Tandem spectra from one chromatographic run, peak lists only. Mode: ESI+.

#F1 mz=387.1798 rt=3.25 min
(119.0489,0.13) (197.0123,0.04) (233.0800,0.08) (245.0805,0.06) (263.0909,0.14) (265.1069,0.10) (281.1021,0.25) (331.1298,1.00)

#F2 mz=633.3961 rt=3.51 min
(197.0110,0.06) (257.0785,0.10) (301.1047,0.13) (345.1306,0.11) (363.1413,0.05) (389.1543,0.07) (407.1685,0.07) (451.1931,1.00)

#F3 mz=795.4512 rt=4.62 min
(366.2036,0.25) (384.2140,0.79) (394.2347,0.34) (412.2454,1.00) (426.2602,0.04) (487.3130,0.11) (515.3439,0.13)

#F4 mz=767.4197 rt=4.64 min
(366.2037,0.32) (384.2138,1.00) (398.2299,0.05) (487.3134,0.14)

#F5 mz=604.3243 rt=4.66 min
(197.0148,0.07) (279.2301,0.04) (297.2410,0.05) (372.2552,0.17) (456.2898,0.05) (457.2722,1.00) (474.2981,0.06) (475.2816,0.54)

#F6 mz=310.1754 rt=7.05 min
(78.9394,0.06) (79.0231,0.06) (80.0040,0.06) (84.9132,0.06) (109.9990,0.14) (126.0560,0.10) (162.8200,0.06) (197.0199,0.17)
(213.1230,1.00) (262.0522,0.07)

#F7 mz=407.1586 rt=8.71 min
(109.9999,0.11) (197.0126,0.10) (287.0691,0.14) (310.1748,0.07) (344.0882,0.06) (362.1012,1.00)

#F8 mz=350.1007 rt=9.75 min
(110.0004,0.10) (197.0166,0.12) (203.0482,1.00) (221.0591,0.14) (281.8529,0.04)

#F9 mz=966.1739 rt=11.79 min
(428.0373,0.04) (524.0571,0.63) (542.0673,0.57) (664.1169,1.00) (844.1183,0.09)

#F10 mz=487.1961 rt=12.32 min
(129.1102,0.06) (188.8331,0.06) (192.9131,0.07) (197.0186,0.17) (244.1098,0.13) (258.1095,1.00) (432.3597,0.06) (473.0872,0.06)

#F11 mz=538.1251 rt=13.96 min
(193.1756,0.04) (197.0032,0.10) (231.0427,0.21) (306.0571,0.36) (317.0239,0.13) (334.0518,1.00) (409.0847,0.47) (409.9641,0.06)

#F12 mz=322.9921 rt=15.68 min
(93.8714,0.04) (110.0042,0.08) (127.0387,0.15) (197.0050,0.13) (207.0051,1.00) (225.0149,0.11) (228.0995,0.05) (281.8857,0.07)
(299.8962,0.06)

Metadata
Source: Schizosaccharomyces pombe
Mass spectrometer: LTQ Orbitrap Classic (Thermo Scientific)
Preparation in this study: Cell extracts analysed by HILIC (ZIC-pHILIC 150x2.1 mm, 5 um) on an LTQ Orbitrap with electrospray, positive mode, m/z 100-1000.
Run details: material: cell extract
Title: MetaboLights MTBLS316 - GNPS Specific biomarkers for stochastic division patterns and starvation-induced quiescence under limited glucose levels in fission yeast
